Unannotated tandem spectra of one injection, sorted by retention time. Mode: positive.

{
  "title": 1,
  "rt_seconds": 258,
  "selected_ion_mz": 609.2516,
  "peakList": [[452.2454, 640], [453.2493, 225], [454.2527, 56], [470.2567, 999], [471.2613, 308], [488.2701, 220], [489.2762, 47], [550.2139, 261], [551.2192, 84], [568.2223, 81]]
}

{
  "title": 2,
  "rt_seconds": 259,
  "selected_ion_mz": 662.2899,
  "peakList": [[227.1163, 32], [241.0956, 56], [255.1115, 999], [256.1147, 163], [283.1064, 386], [284.1095, 68], [315.1318, 596], [316.1354, 128]]
}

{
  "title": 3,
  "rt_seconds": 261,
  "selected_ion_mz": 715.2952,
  "peakList": [[337.1149, 999], [338.1162, 142], [339.1226, 30], [367.1239, 58], [369.1396, 307], [370.1411, 55]]
}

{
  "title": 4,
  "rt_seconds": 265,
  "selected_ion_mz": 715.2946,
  "peakList": [[337.1145, 999], [338.1176, 186], [369.1407, 524], [370.1433, 96]]
}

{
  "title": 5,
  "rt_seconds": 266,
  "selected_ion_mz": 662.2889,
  "peakList": [[255.1109, 999], [256.1143, 181], [283.1057, 241], [284.1108, 50], [315.1325, 458], [316.1351, 90]]
}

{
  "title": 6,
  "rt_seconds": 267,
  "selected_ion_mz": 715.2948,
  "peakList": [[337.1145, 999], [338.1184, 195], [339.1236, 32], [369.1409, 647], [370.1431, 138]]
}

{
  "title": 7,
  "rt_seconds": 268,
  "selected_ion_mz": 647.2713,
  "peakList": [[241.0960, 216], [255.1108, 999], [283.1073, 785], [284.1103, 174], [285.1236, 325], [299.1364, 330], [315.1332, 763], [316.1395, 179], [325.1179, 283], [333.1431, 483]]
}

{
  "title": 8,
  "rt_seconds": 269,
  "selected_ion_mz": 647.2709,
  "peakList": [[255.1127, 709], [283.1061, 549], [299.1375, 790], [301.1172, 470], [313.1231, 340], [315.1346, 488], [325.1169, 999], [326.1255, 286], [331.1279, 402], [333.1435, 405]]
}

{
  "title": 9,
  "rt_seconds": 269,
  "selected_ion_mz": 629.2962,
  "peakList": [[224.1069, 143], [255.1108, 999], [256.1142, 126], [283.1066, 225], [299.1389, 442], [313.1545, 173], [314.1620, 107], [315.1326, 694], [315.1667, 328], [316.1359, 150]]
}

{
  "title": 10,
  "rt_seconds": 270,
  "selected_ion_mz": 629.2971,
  "peakList": [[224.1079, 129], [227.1190, 142], [255.1121, 999], [256.1137, 150], [283.1065, 171], [299.1377, 360], [313.1538, 219], [315.1330, 423], [315.1657, 245], [316.1364, 111]]
}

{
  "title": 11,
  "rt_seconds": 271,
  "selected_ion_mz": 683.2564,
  "peakList": [[188.0688, 372], [190.0863, 743], [205.0962, 389], [299.1039, 261], [315.0975, 781], [317.1096, 742], [333.1431, 999], [443.1440, 291], [461.1558, 341], [511.1927, 337]]
}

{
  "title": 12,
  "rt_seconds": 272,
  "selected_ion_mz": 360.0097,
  "peakList": [[219.0121, 99], [227.1157, 168], [242.1068, 101], [252.1178, 132], [255.1116, 999], [256.1145, 160], [269.1282, 280], [297.1213, 216], [301.1282, 98], [314.1250, 100]]
}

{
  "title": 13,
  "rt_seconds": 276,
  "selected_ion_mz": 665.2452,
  "peakList": [[188.0689, 669], [205.0954, 411], [233.0916, 567], [291.0957, 165], [315.0958, 776], [315.1318, 999], [316.1014, 159], [316.1354, 200], [333.1067, 142], [443.1418, 168]]
}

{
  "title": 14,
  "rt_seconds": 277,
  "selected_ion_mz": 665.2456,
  "peakList": [[188.0696, 697], [205.0961, 484], [233.0919, 837], [315.0965, 913], [315.1325, 999], [316.1007, 214], [316.1328, 206], [333.1050, 206], [443.1478, 345], [511.2000, 203]]
}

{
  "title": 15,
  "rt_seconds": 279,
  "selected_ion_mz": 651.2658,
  "peakList": [[190.0852, 392], [205.0975, 321], [255.1114, 474], [283.1078, 373], [284.1116, 295], [299.1374, 999], [301.1173, 814], [302.1246, 359], [427.1463, 830], [445.1596, 368]]
}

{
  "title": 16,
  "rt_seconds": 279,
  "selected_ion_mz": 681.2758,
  "peakList": [[164.0887, 278], [190.0819, 999], [205.0940, 401], [271.1069, 316], [283.1126, 344], [299.0952, 301], [315.1003, 340], [315.1292, 336], [317.1103, 345], [333.1399, 460]]
}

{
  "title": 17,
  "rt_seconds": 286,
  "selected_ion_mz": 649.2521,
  "peakList": [[188.0708, 73], [233.0955, 79], [255.1125, 112], [299.1375, 999], [300.1404, 117], [301.1158, 194], [313.1571, 64], [315.0940, 87], [315.1324, 94], [427.1491, 137]]
}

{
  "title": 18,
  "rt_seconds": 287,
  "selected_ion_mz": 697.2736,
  "peakList": [[188.0693, 336], [190.0845, 999], [205.0950, 387], [207.1131, 298], [231.1093, 295], [317.1114, 366], [329.1099, 807], [333.1445, 392], [475.1730, 530], [529.2075, 320]]
}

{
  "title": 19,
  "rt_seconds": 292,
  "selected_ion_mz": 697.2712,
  "peakList": [[188.0713, 339], [190.0874, 522], [191.0804, 320], [317.1100, 290], [329.1121, 930], [330.1162, 242], [333.1421, 999], [475.1701, 281], [511.2008, 287], [529.2077, 293]]
}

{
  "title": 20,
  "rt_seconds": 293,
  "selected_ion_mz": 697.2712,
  "peakList": [[115.0389, 198], [188.0691, 227], [190.0849, 384], [205.0962, 272], [231.1141, 190], [315.1351, 210], [317.1127, 224], [329.1122, 977], [333.1424, 999], [475.1677, 199]]
}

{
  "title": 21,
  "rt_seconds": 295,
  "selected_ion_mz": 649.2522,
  "peakList": [[191.1161, 90], [255.1134, 119], [299.1375, 999], [301.1164, 153], [381.3146, 193], [382.3161, 93], [399.3239, 130], [427.1484, 170], [475.3383, 639], [476.3464, 132]]
}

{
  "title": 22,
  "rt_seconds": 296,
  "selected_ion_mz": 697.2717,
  "peakList": [[190.0853, 621], [191.0807, 279], [271.1081, 243], [299.1397, 262], [317.1141, 414], [329.1120, 999], [333.1445, 933], [475.1651, 450], [511.1967, 321], [529.2058, 240]]
}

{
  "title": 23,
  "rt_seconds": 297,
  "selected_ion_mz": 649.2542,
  "peakList": [[188.0697, 136], [229.0995, 113], [255.1070, 167], [299.1365, 999], [300.1401, 159], [301.1188, 212], [381.3176, 165], [475.3390, 517], [476.3408, 147], [513.2115, 168]]
}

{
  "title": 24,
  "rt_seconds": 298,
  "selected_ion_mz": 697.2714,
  "peakList": [[188.0699, 232], [190.0857, 647], [205.0954, 224], [315.1324, 235], [317.1111, 397], [329.1116, 999], [333.1426, 868], [475.1694, 300], [511.1973, 223], [529.2099, 232]]
}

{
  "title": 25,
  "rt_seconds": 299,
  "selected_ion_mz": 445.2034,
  "peakList": [[225.1252, 175], [227.1165, 937], [228.1226, 255], [240.1206, 128], [241.1281, 127], [269.1262, 197], [281.1255, 375], [287.1375, 433], [299.1386, 999], [300.1407, 187]]
}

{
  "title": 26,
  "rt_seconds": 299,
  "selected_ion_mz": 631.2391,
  "peakList": [[227.0810, 63], [241.0978, 146], [255.1118, 64], [269.0911, 69], [283.1060, 50], [299.1378, 181], [301.1168, 94], [327.1296, 37], [345.1429, 999], [346.1462, 170]]
}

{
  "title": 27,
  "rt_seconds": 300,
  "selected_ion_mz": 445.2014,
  "peakList": [[227.1172, 999], [228.1210, 177], [240.1196, 85], [241.1338, 120], [253.1277, 91], [281.1253, 347], [287.1373, 331], [288.1424, 77], [299.1382, 988], [300.1408, 207]]
}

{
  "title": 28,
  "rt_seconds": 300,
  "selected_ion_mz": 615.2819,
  "peakList": [[267.1141, 138], [285.1221, 129], [296.1256, 216], [299.1378, 773], [300.1389, 148], [313.1536, 999], [314.1579, 249], [596.2694, 217], [597.2789, 92], [613.3085, 90]]
}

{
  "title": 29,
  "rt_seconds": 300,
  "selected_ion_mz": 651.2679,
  "peakList": [[190.0850, 175], [255.1110, 259], [285.1209, 139], [299.1385, 999], [300.1415, 373], [301.1158, 253], [317.1092, 139], [427.1524, 182], [445.1563, 224], [651.2698, 192]]
}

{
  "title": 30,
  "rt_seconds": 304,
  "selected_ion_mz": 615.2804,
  "peakList": [[267.1108, 152], [296.1268, 182], [299.1378, 901], [300.1400, 196], [301.1514, 165], [313.1539, 999], [314.1570, 222], [596.2773, 345], [597.2763, 156], [613.3046, 130]]
}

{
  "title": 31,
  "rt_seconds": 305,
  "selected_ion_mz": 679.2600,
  "peakList": [[115.0383, 192], [188.0715, 270], [205.0970, 142], [233.0907, 277], [297.0847, 97], [305.1130, 103], [315.1334, 587], [329.1129, 999], [330.1154, 165], [457.1640, 100]]
}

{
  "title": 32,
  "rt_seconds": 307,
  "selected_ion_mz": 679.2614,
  "peakList": [[115.0368, 176], [188.0700, 579], [205.0971, 169], [233.0908, 296], [255.1140, 190], [269.0914, 182], [297.0892, 173], [315.1342, 718], [329.1112, 999], [330.1148, 215]]
}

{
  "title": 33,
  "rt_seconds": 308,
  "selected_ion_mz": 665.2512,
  "peakList": [[188.0696, 545], [205.0949, 316], [233.0925, 373], [255.1124, 329], [299.1381, 838], [313.1531, 557], [315.0951, 597], [315.1319, 999], [316.1354, 322], [441.1621, 359]]
}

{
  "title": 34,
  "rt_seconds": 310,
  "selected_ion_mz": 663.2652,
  "peakList": [[188.0703, 457], [205.0962, 325], [233.0906, 564], [299.1380, 979], [301.1181, 262], [313.1533, 630], [315.0969, 676], [315.1339, 999], [316.1325, 278], [441.1637, 332]]
}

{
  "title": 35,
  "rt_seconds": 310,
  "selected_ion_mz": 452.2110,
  "peakList": [[175.0172, 94], [227.1172, 974], [228.1217, 132], [241.1345, 119], [269.1259, 114], [271.1448, 110], [281.1284, 229], [301.1535, 207], [313.1539, 999], [314.1547, 177]]
}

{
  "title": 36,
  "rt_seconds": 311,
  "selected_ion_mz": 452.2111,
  "peakList": [[227.1165, 999], [228.1214, 158], [239.1164, 119], [241.1284, 111], [254.1368, 120], [269.1265, 183], [281.1270, 154], [301.1535, 174], [313.1529, 891], [314.1560, 331]]
}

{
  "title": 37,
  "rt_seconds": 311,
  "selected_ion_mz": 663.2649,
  "peakList": [[188.0692, 370], [205.0967, 175], [233.0894, 289], [299.1373, 999], [313.1186, 171], [313.1542, 604], [315.0971, 708], [315.1330, 502], [316.1393, 160], [329.1120, 155]]
}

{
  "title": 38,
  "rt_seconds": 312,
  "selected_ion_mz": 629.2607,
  "peakList": [[253.1317, 134], [255.1114, 187], [279.1129, 162], [285.1245, 223], [297.1202, 352], [299.1368, 999], [301.1136, 172], [313.1550, 378], [315.1298, 130], [345.1441, 137]]
}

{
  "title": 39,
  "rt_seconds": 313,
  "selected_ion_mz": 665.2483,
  "peakList": [[188.0703, 531], [205.0965, 198], [233.0910, 524], [255.1113, 278], [299.1374, 999], [300.1395, 264], [313.1534, 866], [315.0973, 841], [315.1302, 690], [511.1984, 199]]
}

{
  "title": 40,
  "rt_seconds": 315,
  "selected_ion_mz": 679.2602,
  "peakList": [[115.0374, 140], [188.0704, 261], [205.0950, 122], [233.0911, 237], [305.1135, 102], [315.1321, 504], [329.1114, 999], [330.1158, 210], [347.1214, 76], [457.1578, 132]]
}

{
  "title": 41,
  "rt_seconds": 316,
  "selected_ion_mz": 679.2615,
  "peakList": [[115.0376, 98], [188.0679, 256], [205.0957, 137], [233.0918, 213], [305.1133, 105], [315.1321, 593], [316.1355, 103], [329.1126, 999], [330.1166, 139], [457.1588, 208]]
}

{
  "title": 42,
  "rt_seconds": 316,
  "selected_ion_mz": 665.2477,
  "peakList": [[188.0703, 381], [205.0967, 336], [233.0905, 387], [299.1376, 999], [313.1549, 809], [315.0966, 717], [315.1319, 587], [441.1646, 329], [511.1950, 206], [529.2083, 207]]
}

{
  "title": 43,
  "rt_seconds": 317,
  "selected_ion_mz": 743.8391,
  "peakList": [[165.0900, 125], [184.0735, 97], [281.1260, 219], [297.1234, 465], [313.1522, 640], [314.1532, 122], [573.2479, 166], [583.2502, 999], [584.2540, 234], [603.2617, 99]]
}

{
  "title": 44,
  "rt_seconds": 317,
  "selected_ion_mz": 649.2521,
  "peakList": [[231.1131, 303], [255.1125, 329], [299.1382, 999], [300.1393, 258], [301.1168, 679], [315.1332, 226], [319.1271, 233], [331.1282, 223], [359.1243, 230], [443.1797, 278]]
}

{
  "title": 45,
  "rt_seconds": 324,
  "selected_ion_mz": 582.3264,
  "peakList": [[121.1029, 140], [135.1176, 210], [149.1345, 198], [184.0723, 290], [191.1410, 152], [217.1933, 135], [285.1242, 141], [297.1200, 999], [299.1367, 477], [512.2324, 115]]
}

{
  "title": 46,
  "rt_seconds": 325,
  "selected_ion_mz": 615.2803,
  "peakList": [[243.1148, 87], [285.1181, 152], [299.1386, 999], [300.1456, 165], [301.1211, 94], [313.1512, 708], [314.1562, 162], [365.3229, 141], [383.3283, 272], [401.3382, 158]]
}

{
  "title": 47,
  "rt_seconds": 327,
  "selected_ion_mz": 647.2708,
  "peakList": [[190.0858, 57], [205.0960, 56], [255.1125, 99], [299.1380, 999], [300.1408, 197], [301.1170, 98], [327.1329, 89], [441.1649, 126], [443.1809, 120], [647.2715, 258]]
}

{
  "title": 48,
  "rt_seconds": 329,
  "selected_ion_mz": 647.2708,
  "peakList": [[255.1129, 99], [286.1307, 70], [299.1378, 999], [300.1407, 208], [301.1199, 94], [313.1535, 180], [327.1315, 83], [441.1654, 120], [443.1792, 86], [647.2715, 133]]
}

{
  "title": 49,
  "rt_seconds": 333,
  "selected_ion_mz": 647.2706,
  "peakList": [[205.0963, 76], [255.1118, 126], [299.1377, 999], [300.1410, 192], [301.1174, 100], [313.1534, 134], [327.1322, 87], [441.1651, 129], [443.1800, 125], [647.2706, 328]]
}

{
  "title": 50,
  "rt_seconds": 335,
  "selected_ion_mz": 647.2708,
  "peakList": [[190.0855, 66], [205.0962, 62], [255.1119, 100], [299.1378, 999], [300.1414, 187], [301.1178, 90], [327.1327, 93], [441.1645, 126], [443.1801, 113], [647.2707, 324]]
}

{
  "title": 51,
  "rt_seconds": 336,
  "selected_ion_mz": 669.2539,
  "peakList": [[299.1376, 246], [321.1203, 164], [349.1165, 219], [371.1188, 265], [419.1570, 478], [420.1603, 169], [463.1458, 367], [464.1542, 656], [465.1615, 999], [466.1678, 204]]
}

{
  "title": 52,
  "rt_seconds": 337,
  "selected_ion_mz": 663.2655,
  "peakList": [[188.0687, 112], [233.0889, 104], [255.1120, 156], [283.1069, 96], [299.1370, 999], [300.1432, 151], [313.1522, 185], [315.0977, 113], [315.1340, 134], [329.1114, 139]]
}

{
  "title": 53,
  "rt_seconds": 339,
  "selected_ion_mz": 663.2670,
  "peakList": [[205.0961, 78], [255.1115, 113], [299.1381, 999], [300.1411, 240], [301.1181, 92], [313.1524, 185], [315.1331, 74], [329.1170, 105], [329.1479, 92], [661.2916, 92]]
}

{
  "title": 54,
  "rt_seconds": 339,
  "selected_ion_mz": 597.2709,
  "peakList": [[184.0734, 523], [285.1220, 94], [297.1219, 999], [298.1280, 160], [299.1393, 269], [311.1377, 866], [312.1422, 242], [313.1521, 708], [314.1523, 98], [597.2680, 928]]
}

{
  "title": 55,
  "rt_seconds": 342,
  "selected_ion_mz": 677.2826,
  "peakList": [[188.0694, 122], [205.0954, 109], [299.1369, 291], [313.1544, 999], [314.1544, 124], [315.1338, 255], [329.1098, 305], [329.1503, 113], [455.1810, 190], [473.1880, 227]]
}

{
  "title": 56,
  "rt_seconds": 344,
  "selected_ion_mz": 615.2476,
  "peakList": [[253.0973, 105], [255.1127, 147], [271.1073, 181], [285.1207, 419], [299.1369, 839], [300.1407, 184], [301.1154, 179], [301.1521, 101], [313.1527, 999], [314.1559, 318]]
}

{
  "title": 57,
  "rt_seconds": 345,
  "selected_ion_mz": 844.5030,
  "peakList": [[126.0530, 129], [138.0532, 91], [144.0653, 154], [165.0908, 41], [168.0646, 75], [186.0747, 467], [187.0784, 32], [189.1260, 32], [204.0857, 999], [205.0900, 71]]
}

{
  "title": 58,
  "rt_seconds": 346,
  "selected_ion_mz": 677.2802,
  "peakList": [[188.0702, 73], [205.0973, 59], [255.1118, 50], [299.1371, 256], [300.1434, 54], [313.1526, 999], [314.1565, 214], [315.1287, 55], [329.1091, 51], [455.1852, 50]]
}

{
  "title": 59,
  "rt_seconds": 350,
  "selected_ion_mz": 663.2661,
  "peakList": [[231.1122, 488], [255.1119, 830], [283.1074, 464], [299.1382, 763], [313.1543, 999], [315.1325, 876], [316.1375, 327], [333.1436, 335], [373.1382, 291], [545.2364, 267]]
}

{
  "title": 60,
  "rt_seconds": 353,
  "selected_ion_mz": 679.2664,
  "peakList": [[188.0708, 333], [233.0914, 259], [299.1374, 260], [301.1533, 199], [313.1530, 619], [314.1542, 167], [315.0959, 356], [315.1312, 194], [329.1484, 999], [330.1525, 174]]
}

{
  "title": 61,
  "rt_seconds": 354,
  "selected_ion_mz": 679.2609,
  "peakList": [[188.0689, 277], [205.0948, 130], [233.0920, 257], [301.1552, 255], [313.1534, 565], [314.1564, 130], [315.0965, 486], [329.1483, 999], [330.1490, 237], [543.2254, 145]]
}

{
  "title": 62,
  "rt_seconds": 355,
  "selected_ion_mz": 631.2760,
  "peakList": [[255.1099, 425], [283.1077, 243], [299.1385, 762], [301.1170, 206], [313.1542, 999], [314.1552, 213], [315.1326, 152], [327.1688, 174], [331.1273, 105], [631.2756, 190]]
}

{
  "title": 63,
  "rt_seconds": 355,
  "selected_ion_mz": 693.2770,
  "peakList": [[115.0385, 81], [188.0700, 167], [233.0907, 94], [269.1273, 109], [297.1203, 118], [301.1546, 139], [329.1136, 554], [329.1475, 999], [330.1170, 128], [330.1498, 189]]
}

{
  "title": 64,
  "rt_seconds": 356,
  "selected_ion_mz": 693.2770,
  "peakList": [[115.0387, 84], [188.0688, 196], [233.0903, 104], [269.1284, 132], [297.1189, 128], [301.1536, 199], [329.1139, 491], [329.1476, 999], [330.1157, 116], [330.1523, 173]]
}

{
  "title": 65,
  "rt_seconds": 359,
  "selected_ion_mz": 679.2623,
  "peakList": [[188.0688, 196], [205.0970, 147], [233.0909, 328], [299.1379, 488], [301.1522, 119], [313.1542, 999], [314.1567, 183], [315.0957, 405], [329.1480, 776], [330.1530, 156]]
}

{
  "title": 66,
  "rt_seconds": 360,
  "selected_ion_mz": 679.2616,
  "peakList": [[233.0923, 208], [299.1378, 752], [313.1528, 999], [314.1565, 183], [315.0968, 326], [315.1335, 139], [329.1167, 232], [329.1470, 590], [351.1765, 662], [352.1769, 125]]
}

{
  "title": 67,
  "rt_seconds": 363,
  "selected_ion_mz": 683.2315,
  "peakList": [[184.0726, 102], [254.0660, 484], [255.0695, 79], [327.0927, 87], [351.1301, 129], [355.0906, 70], [479.1417, 999], [480.1449, 206], [623.2120, 157], [683.2320, 650]]
}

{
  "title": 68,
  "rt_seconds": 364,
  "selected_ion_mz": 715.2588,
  "peakList": [[213.1011, 85], [254.0648, 62], [309.1195, 82], [325.1150, 81], [327.1312, 94], [351.1292, 100], [353.1108, 163], [511.1670, 303], [512.1711, 89], [715.2574, 999]]
}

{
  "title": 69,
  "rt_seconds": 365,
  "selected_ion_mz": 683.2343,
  "peakList": [[211.0602, 98], [254.0644, 438], [299.1413, 143], [313.1432, 92], [329.1477, 112], [335.1344, 106], [351.1291, 93], [479.1421, 999], [480.1489, 180], [683.2244, 350]]
}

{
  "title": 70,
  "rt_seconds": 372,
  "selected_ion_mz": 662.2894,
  "peakList": [[190.0862, 60], [205.0970, 49], [255.1134, 130], [300.1467, 62], [313.1549, 999], [314.1586, 216], [315.1353, 73], [341.1501, 95], [455.1848, 116], [457.2002, 98]]
}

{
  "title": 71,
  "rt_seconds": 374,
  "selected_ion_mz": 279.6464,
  "peakList": [[86.0941, 204], [104.1050, 172], [124.9975, 449], [172.9489, 162], [181.0248, 153], [184.0714, 999], [190.9606, 443], [198.9644, 153], [216.9762, 397], [240.0973, 229]]
}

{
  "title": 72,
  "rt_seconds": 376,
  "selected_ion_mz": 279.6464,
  "peakList": [[104.1066, 271], [124.9993, 596], [149.0137, 107], [172.9497, 150], [181.0226, 164], [184.0716, 999], [185.0786, 113], [190.9652, 400], [216.9754, 458], [240.0925, 152]]
}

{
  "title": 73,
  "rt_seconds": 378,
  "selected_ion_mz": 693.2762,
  "peakList": [[188.0716, 265], [233.0912, 240], [301.1548, 241], [313.1559, 515], [327.1716, 227], [329.1146, 882], [329.1447, 999], [330.1550, 262], [343.1674, 255], [543.2158, 225]]
}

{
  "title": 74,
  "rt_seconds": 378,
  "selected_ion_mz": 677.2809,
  "peakList": [[184.0717, 121], [313.1527, 999], [314.1563, 122], [315.0984, 72], [315.1326, 73], [315.1607, 75], [327.1675, 148], [329.1116, 94], [329.1463, 103], [343.1633, 84]]
}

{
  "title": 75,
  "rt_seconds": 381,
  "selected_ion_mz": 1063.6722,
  "peakList": [[104.1063, 306], [184.0721, 479], [483.2472, 112], [520.3388, 999], [521.3420, 259], [542.3214, 266], [543.3246, 90], [544.3386, 890], [545.3413, 237], [1063.6718, 160]]
}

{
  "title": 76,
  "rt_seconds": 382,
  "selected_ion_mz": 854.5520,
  "peakList": [[104.1058, 265], [146.9822, 34], [483.2474, 854], [484.2509, 190], [485.2531, 31], [542.3211, 999], [543.3234, 275], [544.3263, 47]]
}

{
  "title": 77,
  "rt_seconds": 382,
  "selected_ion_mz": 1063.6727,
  "peakList": [[104.1046, 579], [184.0735, 637], [483.2505, 280], [484.2525, 127], [520.3398, 999], [521.3400, 248], [542.3226, 827], [543.3245, 458], [544.3365, 762], [545.3364, 263]]
}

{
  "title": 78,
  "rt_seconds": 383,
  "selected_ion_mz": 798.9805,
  "peakList": [[104.1069, 176], [165.0975, 103], [184.0725, 999], [185.0766, 85], [201.1601, 69], [313.1636, 119], [335.2162, 80], [483.2417, 113], [520.3367, 93], [542.3174, 67]]
}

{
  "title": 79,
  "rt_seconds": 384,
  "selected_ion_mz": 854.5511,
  "peakList": [[104.1073, 557], [146.9812, 127], [184.0724, 101], [483.2469, 914], [484.2543, 300], [485.2460, 47], [520.3338, 51], [542.3182, 999], [543.3275, 254], [544.3231, 56]]
}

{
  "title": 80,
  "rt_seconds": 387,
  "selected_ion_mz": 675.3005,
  "peakList": [[190.0851, 101], [255.1111, 258], [313.1533, 999], [314.1554, 215], [327.1678, 776], [328.1714, 154], [329.1483, 104], [469.1944, 211], [471.2070, 124], [675.2978, 237]]
}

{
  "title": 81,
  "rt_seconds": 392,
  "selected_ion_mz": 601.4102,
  "peakList": [[149.1292, 39], [285.1597, 75], [299.1357, 114], [313.0985, 35], [313.1534, 999], [314.1554, 238], [315.1630, 39], [339.2863, 71]]
}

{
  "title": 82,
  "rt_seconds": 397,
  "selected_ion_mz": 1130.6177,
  "peakList": [[104.1063, 151], [184.0723, 491], [459.2473, 393], [460.2498, 82], [518.3204, 999], [519.3253, 261], [520.3334, 80], [522.3549, 240]]
}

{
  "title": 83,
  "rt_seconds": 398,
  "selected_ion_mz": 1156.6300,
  "peakList": [[146.9809, 104], [184.0724, 39], [339.2873, 51], [483.2492, 34], [485.2627, 439], [486.2665, 117], [542.3234, 40], [544.3362, 999], [545.3396, 261], [546.3421, 63]]
}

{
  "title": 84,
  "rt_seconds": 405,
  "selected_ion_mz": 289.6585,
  "peakList": [[124.9956, 162], [184.0726, 623], [188.9232, 301], [214.9373, 999], [237.9913, 257], [240.0975, 187], [240.9543, 174], [256.0047, 974], [270.9639, 252], [274.0134, 294]]
}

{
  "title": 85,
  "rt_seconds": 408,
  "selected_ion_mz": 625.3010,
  "peakList": [[313.1532, 217], [327.1693, 177], [393.9687, 39], [477.9887, 61], [540.0071, 169], [541.0065, 41], [558.0167, 53], [622.0290, 999], [623.0323, 317], [625.2997, 46]]
}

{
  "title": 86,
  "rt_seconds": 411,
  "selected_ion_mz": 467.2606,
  "peakList": [[109.1020, 46], [184.0775, 151], [264.2743, 51], [347.1832, 84], [393.1910, 47], [409.1714, 56], [411.1937, 72], [465.2122, 67], [465.2473, 122], [467.2598, 999]]
}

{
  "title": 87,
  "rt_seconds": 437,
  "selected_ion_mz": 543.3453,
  "peakList": [[104.1069, 360], [146.9812, 156], [184.0730, 441], [299.0564, 270], [300.0620, 164], [301.0571, 238], [341.3044, 329], [478.3216, 62], [487.2772, 999], [488.2820, 101]]
}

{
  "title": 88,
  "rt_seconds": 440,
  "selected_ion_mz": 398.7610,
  "peakList": [[124.9999, 106], [133.9718, 90], [163.0141, 149], [184.0708, 168], [313.2005, 101], [319.1902, 142], [331.2162, 178], [337.2035, 999], [338.2082, 178], [355.2236, 77]]
}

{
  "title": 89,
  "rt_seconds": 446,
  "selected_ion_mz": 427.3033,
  "peakList": [[121.1023, 51], [124.9974, 72], [145.0979, 67], [163.0165, 73], [165.0965, 71], [184.0747, 87], [199.1432, 53], [337.1967, 99], [343.1893, 165], [427.3025, 999]]
}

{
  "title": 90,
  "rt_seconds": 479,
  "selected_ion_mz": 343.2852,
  "peakList": [[82.0634, 61], [85.0640, 55], [104.0936, 58], [109.1020, 60], [124.9984, 62], [184.0721, 999], [220.9924, 62], [256.2623, 103], [264.2666, 400], [265.2711, 60]]
}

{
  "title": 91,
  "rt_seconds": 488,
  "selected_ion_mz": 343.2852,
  "peakList": [[86.0960, 36], [104.1120, 32], [124.9986, 215], [184.0714, 999], [185.0741, 115], [264.2681, 419], [265.2690, 96]]
}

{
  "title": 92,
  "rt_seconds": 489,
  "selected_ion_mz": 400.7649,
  "peakList": [[124.9977, 129], [169.0286, 55], [184.0715, 999], [185.0776, 69], [264.2632, 78], [272.9929, 46], [273.0127, 57], [274.0099, 55], [337.2057, 135], [339.2119, 74]]
}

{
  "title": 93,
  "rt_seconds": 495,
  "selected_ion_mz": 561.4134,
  "peakList": [[184.0715, 193], [185.0114, 73], [283.1596, 55], [337.2045, 70], [337.2292, 100], [339.2478, 109], [543.4016, 85], [559.1010, 62], [559.3893, 102], [561.4106, 999]]
}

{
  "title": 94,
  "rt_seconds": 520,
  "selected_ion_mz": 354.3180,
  "peakList": [[124.9995, 286], [184.0713, 999], [185.0760, 99], [256.2586, 38], [262.2531, 37], [264.2657, 598], [265.2737, 118]]
}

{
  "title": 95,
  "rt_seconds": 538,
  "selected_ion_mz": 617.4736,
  "peakList": [[141.0705, 47], [184.0717, 111], [337.2335, 212], [339.2466, 251], [457.9631, 47], [540.0029, 210], [558.0143, 51], [599.4528, 49], [615.4666, 151], [617.4725, 999]]
}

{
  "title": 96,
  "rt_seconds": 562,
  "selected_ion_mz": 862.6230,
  "peakList": [[133.0844, 49], [184.0709, 354], [252.2643, 100], [264.2671, 999], [265.2691, 151], [282.2786, 186], [502.4983, 118], [520.5067, 379], [521.5097, 181], [603.5372, 52]]
}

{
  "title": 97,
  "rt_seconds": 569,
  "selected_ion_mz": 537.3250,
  "peakList": [[253.0424, 962], [254.0427, 152], [282.2766, 489], [283.2769, 154], [309.1035, 999], [310.1096, 147], [365.1674, 878], [366.1687, 219], [421.2292, 153], [499.2707, 242]]
}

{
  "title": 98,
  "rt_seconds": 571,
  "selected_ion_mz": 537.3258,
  "peakList": [[253.0421, 863], [281.2997, 80], [282.2771, 461], [283.2834, 145], [309.1024, 999], [310.1103, 258], [363.1702, 86], [365.1669, 872], [366.1698, 214], [421.2289, 101]]
}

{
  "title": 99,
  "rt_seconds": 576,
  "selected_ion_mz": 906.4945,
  "peakList": [[104.1063, 85], [147.0446, 58], [184.0734, 239], [283.0161, 104], [289.9916, 58], [303.9842, 91], [305.9796, 999], [306.9798, 234], [307.9763, 104], [906.4879, 132]]
}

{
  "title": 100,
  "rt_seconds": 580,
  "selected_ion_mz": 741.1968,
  "peakList": [[167.0549, 535], [184.0720, 322], [225.0432, 264], [239.0944, 292], [299.0613, 999], [300.0600, 263], [301.0614, 166], [355.0685, 191], [359.0269, 517], [415.0359, 173]]
}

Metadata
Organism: Homo sapiens
MS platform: maXis
Sample: material: plasma
Project: S aureus infection biomarkers
